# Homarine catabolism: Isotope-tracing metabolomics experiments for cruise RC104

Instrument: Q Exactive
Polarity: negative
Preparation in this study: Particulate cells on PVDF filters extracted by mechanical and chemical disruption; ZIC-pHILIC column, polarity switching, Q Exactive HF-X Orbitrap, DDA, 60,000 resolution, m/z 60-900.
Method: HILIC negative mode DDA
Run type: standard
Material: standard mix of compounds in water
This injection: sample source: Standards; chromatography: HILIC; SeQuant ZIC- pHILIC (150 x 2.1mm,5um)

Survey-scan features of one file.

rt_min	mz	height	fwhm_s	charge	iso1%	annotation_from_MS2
10.09	122.0348	1.0e5	17	-	-
10.09	131.0351	1.0e5	12	-	-
10.09	105.0445	9.7e4	30	-	-
10.11	74.9925	9.8e5	102	-	-
10.16	61.9952	1.4e6	8	-	-
10.18	61.1148	8.3e4	33	-	-
10.20	61.9870	2.1e6	124	-	-
10.20	219.0868	7.8e5	13	1	10	C9H15O6-
10.22	61.9952	1.5e6	8	-	-
10.22	74.9925	9.7e5	7	-	-
10.22	90.9701	7.7e5	76	-	-
10.22	214.0806	1.3e5	13	-	-
10.24	145.0509	1.5e5	16	-	-
10.29	157.0357	2.4e5	16	1	4
10.29	97.0030	1.1e5	18	-	-
10.38	164.0378	2.8e5	12	1	6	Methionine sulfoxide, C5H11NO3S [M-H]-
10.38	61.0008	1.0e5	5	-	-
10.48	214.0808	1.1e5	17	-	-
10.50	68.0129	8.0e4	7	-	-
10.52	109.0395	4.7e5	10	1	4
10.52	81.0445	1.8e5	144	-	-
10.52	61.0005	1.1e5	12	-	-
10.57	383.1142	4.6e5	19	1	14	S-adenosylhomocysteine, C14H20N6O5S [M-H]-
10.59	131.0351	1.0e5	15	-	-
10.61	61.0007	1.2e5	10	-	-
10.66	117.0181	9.3e5	18	-	-	C4H5O4-
10.66	115.0024	8.8e4	20	-	-
10.67	103.0388	3.5e6	18	1	4	C4H7O3-
10.67	203.0555	1.9e5	17	1	9	C8H11O6-
10.67	61.0168	8.0e4	10	-	-
10.69	160.0606	6.1e5	14	1	6
10.69	85.0282	2.4e5	18	-	-
10.69	145.0509	1.3e5	8	-	-
10.69	142.0499	9.9e4	17	1	7
10.73	166.0534	1.3e5	29	-	-
10.80	214.0807	1.2e5	12	-	-
10.85	61.0005	1.2e5	24	-	-
10.87	145.0509	1.4e5	18	-	-
10.89	105.0446	9.8e4	16	-	-
10.89	131.0351	9.0e4	6	-	-
10.89	118.0398	8.9e4	6	-	-
10.89	130.0399	8.2e4	6	-	-
11.00	134.9807	1.2e5	315	-	-
11.11	214.0799	1.1e5	20	-	-
11.13	89.0231	1.1e5	22	-	-
11.13	250.0929	7.9e4	19	-	-
11.15	131.0352	8.0e4	16	-	-
11.19	133.9840	1.1e5	330	-	-
11.30	131.0351	8.2e4	5	-	-
11.35	117.0181	1.9e5	23	-	-	C4H5O4-
11.35	143.5553	9.3e4	15	-	-
11.37	118.0497	4.6e5	18	1	5
11.37	130.0498	2.6e5	16	1	7	4-hydroxyproline, C5H9NO3 [M-H]-
11.37	116.9273	1.8e5	365	-	-
11.39	288.1200	7.9e5	15	1	12
11.41	88.0391	2.9e5	18	-	-
11.41	318.0957	2.5e5	16	1	10
11.42	61.0005	1.2e5	27	-	-
11.45	171.0055	2.1e5	15	-	-	C3H8O6P-
11.45	61.1149	9.2e4	35	-	-
11.45	130.0610	9.0e4	15	-	-
11.47	187.0604	3.1e5	17	1	7	C8H11O5-
11.53	61.0169	1.1e5	13	-	-
11.55	94.9793	2.2e6	181	-	-
11.55	214.0807	1.3e5	23	-	-
11.55	95.9789	1.1e5	91	-	-
11.57	96.9761	8.0e4	98	-	-
11.66	94.9890	5.6e5	22	-	-
11.66	75.9933	1.7e5	231	-	-
11.68	173.0447	5.8e5	20	1	8	C7H9O5-
11.72	93.0333	1.4e5	69	1	9
11.74	76.9900	2.2e5	552	-	-
11.79	145.0608	2.8e5	18	1	6	C5H9N2O3-
11.79	61.0004	1.1e5	4	-	-
11.87	96.9683	3.5e5	18	-	-
11.89	245.0862	8.7e4	17	1	15
11.94	61.0004	1.2e5	11	-	-
11.96	61.9953	1.5e6	5	-	-
11.96	131.0450	1.3e5	16	-	-
11.96	61.0167	8.7e4	7	-	-
12.00	341.1086	4.5e5	16	1	14
12.00	214.0804	1.3e5	12	-	-
12.05	145.0509	1.4e5	18	-	-
12.05	133.0508	8.8e4	13	-	-
12.05	130.0399	8.4e4	23	-	-
12.09	124.0062	8.2e4	14	-	-
12.11	166.0283	1.0e6	15	1	3
12.13	61.0007	1.2e5	10	-	-
12.18	306.0764	1.3e5	15	-	-
12.20	61.0004	9.6e4	5	-	-
12.22	145.0509	1.7e5	7	-	-
12.22	163.0616	9.2e4	8	-	-	C7H7N4O-
12.26	61.0169	1.0e5	8	-	-
12.29	61.9870	1.5e6	8	-	-
12.33	353.0593	1.5e5	25	1	10
12.33	203.0555	8.0e4	14	-	-	C8H11O6-
12.35	146.0448	4.0e5	13	-	-
12.48	244.0588	1.5e5	13	-	-
12.50	96.9683	2.2e5	17	-	-
12.52	182.0580	1.1e5	16	-	-
12.54	131.0814	2.1e5	15	1	7
12.54	174.0875	1.8e5	14	1	11
12.54	214.0797	1.1e5	43	-	-
12.56	103.9976	1.8e5	281	-	-
12.56	61.0168	1.0e5	8	-	-
12.65	132.9832	4.4e5	264	-	-
12.65	132.0291	3.6e5	16	-	-
12.72	134.0461	2.2e5	20	1	8
12.74	61.9870	1.6e6	6	-	-
12.74	145.0509	1.2e5	8	-	-
12.74	92.0241	1.1e5	11	-	-
12.74	122.0347	8.7e4	6	-	-
12.74	65.0132	8.0e4	8	-	-
12.76	61.0006	1.5e5	10	-	-
12.80	267.0477	2.3e5	18	-	-	C8H15N2O4S2-
12.83	172.9759	1.7e5	30	-	-
12.84	61.9870	1.9e6	6	-	-
12.84	74.9925	1.3e6	165	-	-
12.86	73.0282	1.1e6	12	1	4
12.86	156.9983	1.1e5	13	-	-
12.88	117.0180	2.5e7	13	1	4
12.88	62.9960	2.1e6	172	-	-
12.88	99.0075	5.7e5	12	1	4
12.88	61.0006	1.8e5	9	-	-
12.88	61.0169	1.6e5	9	-	-
12.92	61.9951	2.3e6	62	-	-
12.92	61.9870	1.9e6	8	-	-
12.92	61.0007	1.9e5	6	-	-
12.92	61.1149	1.1e5	37	-	-
12.92	94.9917	1.0e5	60	-	-
12.97	190.9741	1.2e5	255	-	-
12.99	107.0350	4.7e5	6	-	-
12.99	83.0238	4.1e5	6	-	-
12.99	132.0556	2.5e5	6	-	-
12.99	145.0509	1.7e5	6	-	-
12.99	136.0505	1.3e5	6	-	-
12.99	92.0241	1.3e5	6	-	-
12.99	120.0555	1.2e5	6	-	-
12.99	148.0506	1.1e5	7	-	-
12.99	131.0352	1.1e5	6	-	-
12.99	105.0445	1.1e5	6	-	-
12.99	134.0348	1.1e5	6	-	-
12.99	123.0552	1.0e5	6	-	-
12.99	122.0347	9.9e4	6	-	-
12.99	163.0616	9.8e4	5	-	-
12.99	121.0507	9.6e4	5	-	-
12.99	118.0398	9.5e4	5	-	-
12.99	68.0129	9.4e4	6	-	-
12.99	65.0132	8.8e4	15	-	-
12.99	130.0399	8.2e4	7	-	-
12.99	124.0504	7.9e4	6	-	-
12.99	107.0431	7.8e4	6	-	-
13.02	61.9954	1.7e6	5	-	-
13.05	62.9960	1.7e6	38	-	-
13.05	145.0132	1.1e6	13	1	5	C5H5O5-
13.05	239.0162	2.1e5	15	-	-	Cystine, C6H12N2O4S2 [M-H]-
13.11	106.0398	1.0e6	9	-	-
13.11	206.9518	1.4e5	194	-	-
13.21	291.1085	2.0e5	13	1	15
13.21	214.0807	1.4e5	60	-	-
13.23	148.9608	3.4e5	523	-	-
13.32	75.9933	1.4e5	22	-	-
13.37	94.9917	1.4e5	24	-	-
13.41	305.0877	3.5e5	13	1	12
13.43	61.0168	1.1e5	13	-	-
13.47	115.0024	6.6e5	14	1	4
13.51	133.0131	3.6e6	15	1	4	Malic acid, C4H6O5 [M-H]-
13.51	214.0808	1.4e5	30	-	-
13.53	61.9870	1.4e6	29	-	-
13.53	259.0222	3.6e5	14	1	7
13.53	145.0509	9.7e4	20	-	-
13.56	212.0939	9.8e4	56	-	-
13.66	61.9953	1.4e6	5	1	1
13.66	212.0545	8.1e4	10	-	-
13.68	94.9793	1.0e6	137	-	-
13.68	132.9832	4.0e5	70	-	-
13.68	61.0007	1.2e5	12	-	-
13.70	74.9925	1.1e6	526	-	-
13.72	107.0350	4.1e5	13	1	3
13.72	145.0509	1.4e5	9	-	-
13.72	163.0616	8.2e4	11	-	-
13.72	122.0348	8.1e4	12	-	-
13.75	61.9951	1.6e6	11	1	1
13.75	61.9870	1.3e6	35	-	-
13.77	61.0169	8.9e4	9	-	-
13.83	212.0541	7.8e4	9	-	-
13.88	61.0005	1.2e5	23	-	-
13.94	289.1152	2.1e5	15	-	-	C10H18N4O6 [M-H]-
13.96	132.0555	1.9e5	16	1	7
13.96	145.0509	1.2e5	9	-	-
13.96	61.0168	8.7e4	9	-	-
13.99	214.0809	1.2e5	11	-	-
14.08	61.9953	1.4e6	5	-	-
14.08	214.0807	1.3e5	5	-	-
14.10	61.0167	1.3e5	5	-	-
14.12	61.0170	8.2e4	7	-	-
14.14	212.0550	9.1e4	14	-	-
14.19	214.0798	1.1e5	25	-	-
14.19	61.0007	1.1e5	13	-	-
14.35	190.9741	1.1e5	66	-	-
